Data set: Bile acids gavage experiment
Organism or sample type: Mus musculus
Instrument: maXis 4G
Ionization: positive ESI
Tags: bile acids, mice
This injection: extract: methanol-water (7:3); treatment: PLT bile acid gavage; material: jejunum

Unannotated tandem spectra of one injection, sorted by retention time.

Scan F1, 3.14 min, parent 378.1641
84.088 ... 40; 86.100 ... 45; 110.074 ... 100; 113.075 ... 35; 115.091 ... 43; 120.085 ... 52; 129.105 ... 36; 136.076 ... 38; 156.079 ... 38; 172.082 ... 70
185.094 ... 155; 187.146 ... 48; 199.108 ... 39; 201.122 ... 68; 212.007 ... 36; 213.086 ... 81; 243.088 ... 1000; 244.091 ... 141; 260.088 ... 41; 263.139 ... 113
359.130 ... 79; 360.136 ... 54

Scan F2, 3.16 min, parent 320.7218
84.087 ... 63; 86.100 ... 127; 110.077 ... 34; 115.089 ... 35; 120.084 ... 124; 129.106 ... 134; 130.088 ... 123; 143.121 ... 385; 144.123 ... 59; 147.116 ... 376
159.092 ... 40; 171.115 ... 95; 175.121 ... 34; 183.152 ... 57; 185.169 ... 156; 199.181 ... 90; 213.158 ... 44; 226.155 ... 130; 227.136 ... 36; 227.160 ... 50
244.165 ... 1000; 245.168 ... 155

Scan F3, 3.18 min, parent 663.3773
186.085 ... 168; 199.100 ... 143; 215.143 ... 224; 216.141 ... 187; 229.120 ... 177; 230.079 ... 1000; 231.083 ... 173; 315.167 ... 235; 343.161 ... 535; 360.189 ... 176
377.146 ... 169; 445.206 ... 173; 456.285 ... 172; 471.209 ... 200; 492.318 ... 149; 528.235 ... 173; 534.333 ... 218; 535.323 ... 174; 660.382 ... 328; 661.306 ... 507
661.335 ... 519; 661.778 ... 142

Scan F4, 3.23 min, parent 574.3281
116.074 ... 97; 129.104 ... 141; 136.078 ... 105; 143.121 ... 119; 155.079 ... 106; 187.107 ... 191; 187.142 ... 128; 188.111 ... 156; 197.094 ... 106; 201.088 ... 115
201.124 ... 262; 214.120 ... 1000; 215.138 ... 206; 229.150 ... 113; 230.113 ... 201; 231.093 ... 126; 247.108 ... 160; 288.134 ... 245; 313.185 ... 127; 369.219 ... 111
371.187 ... 106; 572.294 ... 120

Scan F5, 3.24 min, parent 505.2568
84.087 ... 224; 86.102 ... 281; 120.085 ... 185; 129.106 ... 1000; 132.084 ... 309; 132.106 ... 191; 133.065 ... 350; 143.122 ... 143; 187.087 ... 179; 187.108 ... 160
189.120 ... 132; 197.130 ... 158; 213.088 ... 385; 215.140 ... 392; 216.111 ... 296; 217.083 ... 148; 231.094 ... 158; 243.133 ... 813; 244.105 ... 207; 244.137 ... 137
261.144 ... 162; 312.157 ... 169

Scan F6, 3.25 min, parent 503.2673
84.085 ... 421; 86.102 ... 302; 110.074 ... 274; 120.086 ... 295; 129.105 ... 1000; 132.083 ... 222; 132.107 ... 290; 136.078 ... 222; 143.120 ... 195; 155.086 ... 351
169.131 ... 254; 173.128 ... 235; 185.095 ... 190; 187.105 ... 239; 197.130 ... 251; 213.091 ... 562; 215.141 ... 429; 216.115 ... 176; 241.081 ... 214; 243.135 ... 560
244.123 ... 212; 357.143 ... 203

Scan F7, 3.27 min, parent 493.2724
102.059 ... 317; 110.078 ... 435; 129.105 ... 600; 136.078 ... 1000; 143.120 ... 577; 169.137 ... 350; 171.113 ... 711; 173.094 ... 352; 187.108 ... 526; 197.130 ... 336
199.106 ... 489; 201.084 ... 294; 201.123 ... 426; 212.136 ... 322; 213.086 ... 315; 230.113 ... 295; 243.139 ... 329; 252.108 ... 311; 265.084 ... 304; 272.168 ... 309
295.167 ... 307; 356.145 ... 319

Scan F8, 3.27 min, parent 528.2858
86.102 ... 240; 129.105 ... 325; 130.052 ... 166; 136.082 ... 141; 147.079 ... 313; 181.096 ... 144; 185.093 ... 180; 187.111 ... 184; 199.141 ... 164; 201.121 ... 240
212.105 ... 169; 213.161 ... 194; 215.140 ... 367; 217.083 ... 119; 229.154 ... 1000; 253.139 ... 134; 255.143 ... 132; 260.163 ... 128; 270.181 ... 137; 294.181 ... 140
299.168 ... 162; 311.165 ... 127

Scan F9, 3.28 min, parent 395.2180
84.087 ... 116; 86.102 ... 133; 102.059 ... 130; 110.075 ... 164; 120.084 ... 153; 129.105 ... 318; 136.075 ... 87; 143.120 ... 98; 147.116 ... 97; 166.089 ... 239
173.126 ... 69; 175.120 ... 132; 201.125 ... 1000; 202.128 ... 185; 209.105 ... 66; 215.146 ... 61; 229.119 ... 334; 230.124 ... 61; 231.111 ... 178; 239.119 ... 66
277.117 ... 545; 278.120 ... 65

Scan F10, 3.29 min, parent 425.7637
86.102 ... 123; 102.060 ... 151; 110.075 ... 1000; 120.083 ... 174; 129.107 ... 264; 130.069 ... 192; 136.079 ... 111; 175.122 ... 283; 178.137 ... 244; 183.113 ... 110
183.148 ... 136; 197.128 ... 112; 201.121 ... 193; 204.139 ... 131; 213.125 ... 146; 215.142 ... 250; 223.155 ... 784; 229.153 ... 343; 242.151 ... 270; 251.149 ... 270
342.220 ... 106; 361.196 ... 113

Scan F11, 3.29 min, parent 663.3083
175.122 ... 217; 187.110 ... 117; 202.084 ... 190; 275.135 ... 235; 285.120 ... 147; 301.114 ... 237; 303.130 ... 280; 361.182 ... 263; 368.153 ... 114; 386.167 ... 248
404.184 ... 216; 414.195 ... 160; 459.225 ... 117; 517.203 ... 348; 518.203 ... 129; 535.216 ... 216; 536.217 ... 146; 628.338 ... 1000; 629.339 ... 246; 660.333 ... 269
661.329 ... 203; 663.304 ... 260

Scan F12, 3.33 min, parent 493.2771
98.100 ... 49; 110.076 ... 72; 112.116 ... 65; 119.053 ... 118; 120.059 ... 89; 120.084 ... 74; 155.120 ... 311; 212.176 ... 60; 214.192 ... 115; 229.203 ... 301
230.205 ... 49; 251.069 ... 365; 253.084 ... 76; 265.085 ... 1000; 266.088 ... 196; 322.143 ... 93; 348.157 ... 53; 419.195 ... 49; 450.238 ... 54; 464.257 ... 82
476.258 ... 48; 493.279 ... 652

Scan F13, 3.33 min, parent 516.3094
86.102 ... 216; 112.091 ... 65; 120.083 ... 89; 129.106 ... 213; 136.079 ... 63; 171.080 ... 67; 173.131 ... 104; 175.120 ... 204; 197.128 ... 124; 201.124 ... 100
214.157 ... 85; 215.137 ... 105; 217.082 ... 64; 225.121 ... 128; 229.154 ... 66; 253.166 ... 183; 257.161 ... 317; 271.175 ... 106; 399.234 ... 118; 417.242 ... 1000
418.246 ... 151; 516.311 ... 759

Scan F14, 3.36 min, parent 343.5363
86.098 ... 163; 110.075 ... 126; 112.093 ... 167; 116.074 ... 171; 120.084 ... 1000; 136.080 ... 125; 140.086 ... 101; 157.100 ... 318; 171.113 ... 98; 173.130 ... 467
175.120 ... 272; 185.094 ... 160; 187.145 ... 149; 201.124 ... 200; 207.112 ... 97; 212.141 ... 99; 214.132 ... 137; 229.154 ... 198; 254.155 ... 119; 255.144 ... 358
296.172 ... 112; 329.187 ... 100

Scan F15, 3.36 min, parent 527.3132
84.049 ... 196; 86.103 ... 176; 110.077 ... 251; 120.085 ... 499; 129.104 ... 288; 136.080 ... 278; 156.080 ... 168; 159.096 ... 185; 173.093 ... 199; 173.129 ... 151
185.096 ... 206; 187.107 ... 479; 197.166 ... 157; 199.179 ... 163; 200.140 ... 1000; 201.089 ... 310; 211.146 ... 148; 213.089 ... 154; 215.142 ... 166; 226.117 ... 152
228.134 ... 675; 229.137 ... 210

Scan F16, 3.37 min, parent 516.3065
102.060 ... 406; 110.074 ... 390; 120.087 ... 456; 129.105 ... 1000; 136.080 ... 456; 155.085 ... 308; 173.132 ... 310; 185.094 ... 341; 197.129 ... 303; 199.184 ... 314
201.126 ... 773; 213.091 ... 387; 215.140 ... 390; 217.133 ... 464; 219.081 ... 617; 228.136 ... 758; 244.129 ... 328; 245.133 ... 337; 313.226 ... 371; 417.253 ... 316
428.262 ... 587; 514.803 ... 873

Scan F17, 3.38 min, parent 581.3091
145.099 ... 114; 147.115 ... 63; 173.092 ... 99; 185.132 ... 90; 197.129 ... 148; 201.127 ... 66; 215.139 ... 1000; 216.142 ... 187; 225.126 ... 169; 243.134 ... 302
270.178 ... 72; 286.176 ... 92; 308.157 ... 109; 326.168 ... 323; 344.179 ... 135; 357.205 ... 65; 379.196 ... 140; 397.206 ... 285; 398.215 ... 84; 510.290 ... 65
563.282 ... 431; 564.284 ... 129

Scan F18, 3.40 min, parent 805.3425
245.078 ... 434; 332.110 ... 287; 373.204 ... 159; 397.136 ... 224; 415.145 ... 442; 433.153 ... 169; 468.166 ... 430; 486.181 ... 543; 487.182 ... 150; 504.190 ... 620
505.193 ... 285; 575.221 ... 159; 599.266 ... 473; 617.273 ... 446; 698.339 ... 226; 716.343 ... 312; 717.342 ... 183; 802.369 ... 225; 802.486 ... 171; 803.399 ... 293
803.494 ... 257; 805.349 ... 1000

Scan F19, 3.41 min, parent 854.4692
204.088 ... 113; 228.140 ... 88; 314.147 ... 237; 328.159 ... 162; 356.182 ... 156; 442.208 ... 108; 510.269 ... 113; 527.284 ... 168; 538.255 ... 348; 540.317 ... 139
555.286 ... 479; 556.295 ... 142; 623.365 ... 147; 634.315 ... 109; 640.371 ... 107; 650.354 ... 98; 651.343 ... 461; 652.362 ... 119; 668.372 ... 1000; 669.376 ... 350
670.383 ... 93; 854.460 ... 308

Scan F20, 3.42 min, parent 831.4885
141.101 ... 43; 143.123 ... 47; 151.051 ... 43; 167.117 ... 43; 200.136 ... 44; 201.122 ... 61; 215.103 ... 66; 229.150 ... 108; 244.123 ... 57; 360.200 ... 70
393.134 ... 42; 404.162 ... 41; 481.206 ... 51; 528.745 ... 41; 529.272 ... 42; 632.321 ... 42; 653.282 ... 59; 775.397 ... 43; 802.351 ... 54; 828.416 ... 103
829.412 ... 126; 831.494 ... 1000

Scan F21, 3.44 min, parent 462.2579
84.050 ... 201; 86.103 ... 365; 110.076 ... 188; 120.082 ... 142; 129.105 ... 1000; 136.074 ... 228; 147.079 ... 139; 147.113 ... 142; 159.083 ... 160; 173.130 ... 408
183.148 ... 140; 187.108 ... 173; 188.077 ... 151; 199.105 ... 177; 201.086 ... 181; 201.124 ... 365; 205.100 ... 217; 226.155 ... 997; 228.173 ... 184; 235.143 ... 197
325.225 ... 196; 400.222 ... 141

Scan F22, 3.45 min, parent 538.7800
84.087 ... 208; 86.102 ... 366; 104.057 ... 197; 120.084 ... 286; 129.105 ... 1000; 130.107 ... 169; 159.090 ... 197; 173.094 ... 195; 185.166 ... 310; 197.129 ... 172
213.161 ... 431; 215.136 ... 465; 226.119 ... 273; 229.154 ... 207; 240.134 ... 215; 242.148 ... 188; 243.137 ... 276; 244.128 ... 207; 249.124 ... 188; 260.198 ... 181
344.127 ... 184; 458.224 ... 199

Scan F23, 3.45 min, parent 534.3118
86.101 ... 137; 120.083 ... 226; 129.106 ... 191; 136.081 ... 206; 147.079 ... 336; 171.116 ... 91; 173.130 ... 131; 187.107 ... 197; 214.157 ... 108; 215.136 ... 109
235.150 ... 120; 242.151 ... 577; 243.143 ... 110; 244.130 ... 99; 261.162 ... 92; 276.136 ... 105; 277.113 ... 143; 294.144 ... 1000; 295.145 ... 189; 361.223 ... 116
389.217 ... 217; 454.276 ... 179

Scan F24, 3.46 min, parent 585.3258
86.103 ... 113; 129.105 ... 161; 185.057 ... 90; 202.082 ... 113; 213.052 ... 116; 229.154 ... 192; 230.078 ... 1000; 230.148 ... 180; 231.078 ... 93; 242.147 ... 99
244.132 ... 117; 298.142 ... 123; 299.171 ... 107; 300.189 ... 224; 315.165 ... 126; 343.156 ... 188; 357.176 ... 130; 358.180 ... 85; 360.181 ... 101; 428.285 ... 167
456.245 ... 81; 529.333 ... 156

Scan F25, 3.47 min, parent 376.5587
86.102 ... 96; 110.076 ... 98; 112.092 ... 89; 120.085 ... 1000; 129.106 ... 81; 136.080 ... 119; 157.100 ... 166; 157.137 ... 112; 166.063 ... 104; 167.085 ... 101
172.112 ... 98; 173.131 ... 252; 175.119 ... 90; 185.093 ... 293; 197.102 ... 92; 201.124 ... 152; 209.102 ... 95; 212.137 ... 78; 219.149 ... 161; 235.119 ... 240
255.143 ... 268; 272.168 ... 143

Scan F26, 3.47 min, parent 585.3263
86.102 ... 268; 129.105 ... 451; 187.107 ... 182; 201.128 ... 224; 202.082 ... 223; 203.103 ... 143; 214.124 ... 166; 217.081 ... 143; 229.118 ... 218; 229.151 ... 215
230.075 ... 1000; 230.151 ... 341; 231.074 ... 189; 272.159 ... 157; 298.137 ... 258; 300.192 ... 258; 343.158 ... 396; 344.165 ... 147; 357.175 ... 265; 456.237 ... 192
471.199 ... 147; 529.329 ... 203

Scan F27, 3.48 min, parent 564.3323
86.102 ... 221; 116.076 ... 166; 129.105 ... 280; 147.080 ... 167; 155.083 ... 319; 171.077 ... 375; 177.056 ... 218; 185.096 ... 202; 189.088 ... 381; 201.123 ... 358
215.139 ... 297; 219.148 ... 271; 242.112 ... 344; 243.134 ... 493; 245.185 ... 287; 247.144 ... 189; 300.118 ... 987; 301.121 ... 187; 318.129 ... 1000; 431.211 ... 496
441.268 ... 405; 564.331 ... 453

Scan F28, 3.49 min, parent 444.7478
115.090 ... 518; 129.105 ... 212; 130.088 ... 96; 143.084 ... 550; 143.120 ... 298; 147.115 ... 202; 159.094 ... 1000; 171.114 ... 118; 186.125 ... 102; 187.088 ... 107
187.108 ... 158; 197.128 ... 125; 204.136 ... 636; 226.120 ... 172; 242.149 ... 123; 244.128 ... 157; 258.145 ... 241; 329.216 ... 165; 357.205 ... 108; 373.185 ... 134
390.212 ... 650; 391.214 ... 140

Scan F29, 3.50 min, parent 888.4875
85.034 ... 117; 187.109 ... 105; 204.095 ... 104; 243.159 ... 78; 279.128 ... 79; 310.205 ... 76; 316.172 ... 81; 357.658 ... 90; 390.215 ... 191; 400.220 ... 87
409.170 ... 81; 496.262 ... 83; 499.278 ... 77; 627.298 ... 76; 647.335 ... 73; 685.373 ... 118; 706.231 ... 88; 758.395 ... 76; 770.368 ... 85; 872.889 ... 81
884.425 ... 109; 888.492 ... 1000

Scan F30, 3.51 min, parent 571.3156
110.077 ... 165; 129.107 ... 247; 136.077 ... 294; 171.152 ... 1000; 183.113 ... 304; 187.070 ... 239; 199.144 ... 608; 201.122 ... 299; 203.123 ... 233; 215.101 ... 174
215.138 ... 390; 229.115 ... 189; 229.156 ... 472; 235.117 ... 188; 243.108 ... 174; 286.134 ... 152; 291.165 ... 203; 300.153 ... 151; 314.171 ... 249; 358.196 ... 199
385.209 ... 211; 539.325 ... 151

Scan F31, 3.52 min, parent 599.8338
127.090 ... 51; 155.086 ... 43; 169.098 ... 336; 201.124 ... 70; 203.140 ... 133; 226.117 ... 30; 229.116 ... 63; 245.117 ... 32; 254.187 ... 73; 282.180 ... 364
283.186 ... 72; 326.169 ... 205; 327.174 ... 37; 369.212 ... 69; 371.228 ... 1000; 372.230 ... 218; 379.199 ... 40; 397.206 ... 498; 398.209 ... 113; 482.297 ... 80
510.290 ... 299; 511.290 ... 58

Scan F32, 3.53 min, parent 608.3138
110.077 ... 49; 120.084 ... 157; 127.091 ... 62; 130.088 ... 68; 136.078 ... 70; 147.116 ... 78; 166.063 ... 62; 175.120 ... 49; 207.125 ... 96; 217.134 ... 65
235.119 ... 297; 237.124 ... 1000; 238.126 ... 194; 265.118 ... 816; 266.120 ... 173; 285.139 ... 55; 322.186 ... 107; 382.180 ... 49; 412.183 ... 157; 428.250 ... 56
589.330 ... 122; 606.304 ... 59

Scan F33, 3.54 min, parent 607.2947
110.076 ... 159; 120.084 ... 99; 129.106 ... 95; 136.079 ... 101; 147.116 ... 97; 166.061 ... 68; 201.124 ... 51; 207.124 ... 57; 235.120 ... 170; 237.124 ... 1000
238.124 ... 157; 245.129 ... 68; 246.180 ... 96; 249.161 ... 45; 265.118 ... 539; 266.120 ... 100; 285.139 ... 52; 322.184 ... 109; 334.161 ... 42; 412.185 ... 124
589.331 ... 85; 607.300 ... 56

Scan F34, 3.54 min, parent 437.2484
86.100 ... 185; 101.073 ... 181; 120.085 ... 325; 129.104 ... 212; 143.121 ... 608; 147.047 ... 304; 169.134 ... 284; 171.113 ... 225; 175.118 ... 332; 183.152 ... 196
201.123 ... 157; 204.103 ... 490; 211.145 ... 230; 229.155 ... 252; 230.126 ... 213; 231.116 ... 156; 245.127 ... 160; 275.176 ... 185; 292.202 ... 888; 299.174 ... 191
428.260 ... 1000; 429.264 ... 207

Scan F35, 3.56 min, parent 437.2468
101.076 ... 173; 120.085 ... 206; 129.109 ... 97; 143.120 ... 341; 147.046 ... 405; 169.136 ... 132; 171.116 ... 161; 183.151 ... 145; 197.131 ... 100; 201.121 ... 99
204.103 ... 647; 211.148 ... 130; 221.129 ... 106; 229.155 ... 145; 231.112 ... 187; 232.141 ... 108; 275.177 ... 290; 292.202 ... 1000; 293.205 ... 178; 299.172 ... 103
411.232 ... 114; 428.258 ... 413

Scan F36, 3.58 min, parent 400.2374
86.102 ... 85; 120.085 ... 1000; 143.120 ... 714; 157.099 ... 309; 167.084 ... 132; 171.115 ... 219; 173.130 ... 270; 175.121 ... 115; 185.093 ... 322; 201.125 ... 156
212.105 ... 87; 212.139 ... 82; 217.135 ... 89; 219.148 ... 72; 245.129 ... 84; 255.145 ... 253; 272.171 ... 193; 280.163 ... 115; 296.171 ... 83; 298.174 ... 106
313.194 ... 71; 392.742 ... 115

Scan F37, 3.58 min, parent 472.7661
86.102 ... 123; 101.075 ... 73; 143.120 ... 94; 169.134 ... 71; 175.121 ... 102; 197.128 ... 106; 214.156 ... 79; 215.139 ... 60; 231.113 ... 95; 232.139 ... 115
242.150 ... 374; 243.152 ... 62; 248.141 ... 73; 259.177 ... 147; 276.134 ... 72; 299.171 ... 97; 331.208 ... 56; 343.193 ... 61; 370.208 ... 112; 411.232 ... 88
428.260 ... 1000; 429.262 ... 189

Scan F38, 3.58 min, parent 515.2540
104.058 ... 112; 120.084 ... 131; 143.120 ... 267; 171.114 ... 175; 173.128 ... 89; 201.123 ... 84; 206.101 ... 192; 211.147 ... 82; 219.111 ... 96; 228.134 ... 93
229.154 ... 86; 248.160 ... 115; 251.122 ... 1000; 252.126 ... 106; 263.139 ... 77; 271.139 ... 81; 279.117 ... 225; 286.141 ... 118; 316.151 ... 82; 373.171 ... 90
442.276 ... 368; 446.258 ... 361

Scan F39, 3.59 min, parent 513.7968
86.102 ... 106; 104.057 ... 80; 120.085 ... 283; 129.104 ... 97; 143.120 ... 277; 159.093 ... 82; 171.115 ... 156; 183.151 ... 75; 201.123 ... 100; 206.099 ... 182
215.105 ... 75; 215.142 ... 112; 219.116 ... 78; 228.134 ... 119; 229.152 ... 83; 251.122 ... 1000; 252.126 ... 128; 271.141 ... 116; 279.117 ... 132; 442.276 ... 323
443.278 ... 90; 446.259 ... 375

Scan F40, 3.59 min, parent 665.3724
129.106 ... 131; 187.142 ... 313; 201.124 ... 1000; 202.126 ... 135; 215.137 ... 465; 219.135 ... 731; 229.118 ... 866; 230.120 ... 271; 242.186 ... 111; 258.144 ... 244
316.185 ... 139; 330.163 ... 210; 385.191 ... 135; 387.191 ... 108; 458.270 ... 150; 484.259 ... 145; 486.251 ... 233; 487.259 ... 169; 513.292 ... 138; 603.311 ... 276
662.306 ... 109; 665.379 ... 150

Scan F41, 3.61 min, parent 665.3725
173.131 ... 679; 187.144 ... 409; 188.148 ... 197; 201.123 ... 951; 215.140 ... 318; 219.135 ... 633; 229.119 ... 730; 229.154 ... 176; 258.144 ... 197; 277.117 ... 168
302.146 ... 196; 316.150 ... 204; 316.185 ... 203; 330.163 ... 299; 385.194 ... 252; 387.179 ... 321; 487.271 ... 166; 520.271 ... 1000; 521.281 ... 223; 612.356 ... 162
619.349 ... 192; 665.381 ... 276

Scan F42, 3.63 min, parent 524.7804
86.102 ... 141; 120.088 ... 112; 129.068 ... 110; 129.106 ... 226; 136.079 ... 900; 171.151 ... 894; 172.154 ... 108; 175.123 ... 177; 187.076 ... 129; 187.108 ... 151
199.144 ... 1000; 213.088 ... 118; 229.157 ... 140; 243.132 ... 143; 244.103 ... 151; 245.099 ... 101; 258.110 ... 131; 326.179 ... 102; 344.182 ... 188; 362.208 ... 118
404.225 ... 157; 425.717 ... 168

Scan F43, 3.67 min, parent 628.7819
105.070 ... 200; 120.084 ... 82; 129.105 ... 49; 147.116 ... 120; 181.062 ... 187; 188.104 ... 96; 198.090 ... 57; 199.071 ... 199; 216.098 ... 1000; 217.102 ... 139
218.103 ... 58; 237.124 ... 61; 241.081 ... 48; 245.129 ... 70; 278.154 ... 127; 328.111 ... 79; 345.137 ... 215; 459.178 ... 119; 522.272 ... 649; 523.280 ... 123
524.273 ... 86; 606.250 ... 62

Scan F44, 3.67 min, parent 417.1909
86.100 ... 352; 110.075 ... 839; 120.085 ... 404; 136.077 ... 754; 143.118 ... 485; 156.079 ... 1000; 171.115 ... 460; 175.118 ... 292; 187.105 ... 229; 195.086 ... 188
201.126 ... 227; 207.125 ... 332; 209.094 ... 179; 211.145 ... 255; 213.086 ... 158; 215.131 ... 156; 217.140 ... 277; 235.118 ... 317; 237.121 ... 960; 243.109 ... 612
244.116 ... 161; 284.191 ... 178

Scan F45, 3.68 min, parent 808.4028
129.107 ... 75; 143.120 ... 64; 187.146 ... 127; 201.128 ... 77; 213.091 ... 121; 215.139 ... 274; 229.118 ... 55; 229.157 ... 68; 244.132 ... 68; 300.150 ... 70
328.215 ... 67; 343.130 ... 58; 358.197 ... 60; 463.186 ... 92; 471.247 ... 51; 481.190 ... 1000; 482.192 ... 266; 483.202 ... 54; 534.247 ... 51; 594.279 ... 50
627.331 ... 52; 808.402 ... 77

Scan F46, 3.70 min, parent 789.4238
112.089 ... 80; 120.086 ... 73; 136.074 ... 119; 175.120 ... 149; 181.102 ... 81; 185.162 ... 76; 199.150 ... 74; 203.101 ... 94; 204.104 ... 80; 215.132 ... 76
228.138 ... 83; 229.122 ... 94; 241.095 ... 83; 267.114 ... 96; 270.113 ... 72; 284.124 ... 76; 302.145 ... 85; 329.142 ... 73; 359.126 ... 87; 426.193 ... 81
501.239 ... 77; 789.430 ... 1000

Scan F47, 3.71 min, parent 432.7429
86.102 ... 466; 113.076 ... 179; 120.085 ... 359; 129.105 ... 1000; 130.107 ... 136; 131.084 ... 464; 143.120 ... 135; 159.077 ... 331; 173.130 ... 638; 201.122 ... 282
209.096 ... 162; 226.118 ... 730; 227.106 ... 156; 231.147 ... 164; 233.164 ... 252; 244.129 ... 829; 245.134 ... 144; 261.161 ... 167; 316.154 ... 126; 357.212 ... 163
373.185 ... 190; 391.196 ... 306

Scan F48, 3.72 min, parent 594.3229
86.101 ... 137; 120.084 ... 258; 129.105 ... 129; 136.080 ... 221; 147.114 ... 146; 169.136 ... 452; 185.168 ... 155; 186.127 ... 294; 214.118 ... 308; 215.134 ... 141
217.137 ... 1000; 218.142 ... 129; 229.155 ... 394; 245.133 ... 462; 246.093 ... 234; 246.135 ... 124; 314.146 ... 133; 345.158 ... 200; 359.174 ... 238; 399.234 ... 134
458.239 ... 218; 592.314 ... 206

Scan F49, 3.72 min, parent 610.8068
129.107 ... 262; 130.070 ... 160; 132.086 ... 132; 159.093 ... 1000; 169.132 ... 238; 187.072 ... 572; 187.108 ... 159; 197.128 ... 191; 201.123 ... 154; 209.090 ... 134
216.099 ... 182; 227.098 ... 157; 229.122 ... 173; 229.156 ... 219; 251.102 ... 204; 288.132 ... 214; 294.181 ... 135; 299.099 ... 251; 316.127 ... 428; 373.149 ... 179
502.185 ... 170; 503.199 ... 149

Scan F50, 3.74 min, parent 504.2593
86.102 ... 265; 110.077 ... 319; 120.086 ... 308; 129.105 ... 347; 132.107 ... 535; 147.114 ... 167; 155.085 ... 424; 156.086 ... 148; 159.095 ... 193; 178.060 ... 250
195.088 ... 816; 203.140 ... 550; 215.141 ... 232; 226.120 ... 643; 229.120 ... 172; 229.156 ... 278; 242.151 ... 184; 246.145 ... 148; 263.143 ... 279; 308.170 ... 578
357.213 ... 1000; 423.193 ... 240

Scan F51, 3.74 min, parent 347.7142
86.101 ... 230; 110.075 ... 703; 111.078 ... 85; 112.091 ... 62; 132.105 ... 93; 157.137 ... 50; 167.091 ... 54; 178.135 ... 418; 179.138 ... 79; 203.140 ... 82
205.147 ... 82; 214.151 ... 64; 223.155 ... 875; 224.161 ... 141; 233.142 ... 75; 242.150 ... 70; 250.172 ... 74; 251.149 ... 1000; 252.151 ... 159; 268.180 ... 101
302.155 ... 119; 344.166 ... 198

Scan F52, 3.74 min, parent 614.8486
120.085 ... 219; 129.109 ... 328; 136.077 ... 217; 147.075 ... 183; 187.143 ... 167; 201.123 ... 635; 211.141 ... 177; 213.091 ... 167; 215.142 ... 415; 217.159 ... 147
229.118 ... 899; 230.123 ... 170; 242.191 ... 171; 243.133 ... 164; 244.129 ... 1000; 245.132 ... 243; 259.093 ... 164; 261.160 ... 238; 357.206 ... 191; 486.258 ... 169
502.264 ... 182; 613.298 ... 206

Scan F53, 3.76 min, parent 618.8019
86.102 ... 136; 120.085 ... 1000; 129.104 ... 241; 143.120 ... 126; 155.081 ... 135; 175.123 ... 170; 200.139 ... 323; 201.126 ... 276; 228.134 ... 182; 229.122 ... 200
230.126 ... 135; 243.135 ... 148; 244.129 ... 721; 245.132 ... 117; 261.124 ... 279; 261.159 ... 134; 263.107 ... 120; 290.148 ... 134; 332.161 ... 122; 376.157 ... 129
517.305 ... 250; 618.794 ... 332

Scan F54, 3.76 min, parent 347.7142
86.102 ... 195; 110.075 ... 560; 111.076 ... 69; 120.087 ... 134; 132.104 ... 161; 136.081 ... 120; 159.094 ... 80; 170.065 ... 83; 174.135 ... 80; 178.058 ... 66
178.134 ... 285; 205.147 ... 70; 223.156 ... 567; 233.137 ... 142; 235.153 ... 98; 239.081 ... 67; 251.150 ... 1000; 252.154 ... 94; 268.173 ... 89; 272.099 ... 70
302.156 ... 144; 344.168 ... 162

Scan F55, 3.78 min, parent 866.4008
136.077 ... 42; 159.079 ... 39; 186.085 ... 34; 230.150 ... 29; 261.124 ... 38; 262.121 ... 48; 274.095 ... 36; 333.189 ... 143; 334.196 ... 42; 376.159 ... 46
385.222 ... 35; 403.159 ... 31; 433.172 ... 72; 491.261 ... 69; 516.201 ... 53; 534.226 ... 92; 753.351 ... 37; 862.475 ... 45; 864.431 ... 31; 864.483 ... 30
864.900 ... 36; 866.404 ... 1000

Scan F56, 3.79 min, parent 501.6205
86.101 ... 308; 129.107 ... 465; 136.077 ... 711; 171.113 ... 354; 175.121 ... 244; 183.146 ... 263; 185.166 ... 807; 197.127 ... 313; 199.109 ... 375; 201.120 ... 349
213.084 ... 292; 213.160 ... 1000; 215.139 ... 292; 226.122 ... 225; 227.105 ... 966; 229.155 ... 269; 303.170 ... 292; 328.146 ... 430; 340.189 ... 431; 374.212 ... 307
428.287 ... 225; 487.330 ... 345

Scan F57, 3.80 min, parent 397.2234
84.087 ... 249; 86.101 ... 181; 120.084 ... 1000; 128.110 ... 100; 129.106 ... 729; 131.085 ... 120; 159.078 ... 137; 166.090 ... 111; 171.118 ... 125; 173.127 ... 565
175.117 ... 106; 198.126 ... 96; 201.120 ... 184; 207.113 ... 876; 209.096 ... 149; 226.118 ... 544; 244.129 ... 679; 245.133 ... 92; 276.172 ... 111; 288.123 ... 109
373.186 ... 164; 391.209 ... 99

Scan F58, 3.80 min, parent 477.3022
86.102 ... 188; 110.076 ... 51; 120.084 ... 56; 129.106 ... 65; 147.115 ... 82; 155.085 ... 103; 187.147 ... 60; 199.181 ... 1000; 200.184 ... 91; 215.139 ... 52
218.152 ... 79; 227.175 ... 769; 228.178 ... 124; 263.139 ... 79; 284.124 ... 415; 285.129 ... 71; 331.233 ... 90; 369.211 ... 117; 397.205 ... 295; 398.209 ... 59
440.247 ... 54; 468.242 ... 86

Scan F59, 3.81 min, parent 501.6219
86.102 ... 185; 110.077 ... 208; 120.085 ... 320; 136.078 ... 720; 159.096 ... 213; 165.057 ... 263; 173.097 ... 199; 173.132 ... 479; 182.083 ... 209; 185.166 ... 1000
187.109 ... 201; 199.108 ... 460; 201.124 ... 248; 213.160 ... 473; 215.140 ... 424; 227.102 ... 618; 229.153 ... 699; 230.158 ... 214; 244.166 ... 466; 270.126 ... 197
340.186 ... 394; 487.327 ... 193

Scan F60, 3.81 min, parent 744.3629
187.116 ... 98; 215.138 ... 133; 229.159 ... 194; 247.113 ... 525; 248.115 ... 149; 260.086 ... 161; 283.181 ... 250; 331.123 ... 148; 374.156 ... 105; 402.161 ... 445
403.168 ... 155; 497.232 ... 135; 510.288 ... 145; 513.300 ... 126; 515.242 ... 344; 516.251 ... 102; 529.282 ... 1000; 530.282 ... 275; 554.286 ... 158; 614.305 ... 112
741.410 ... 119; 742.400 ... 155
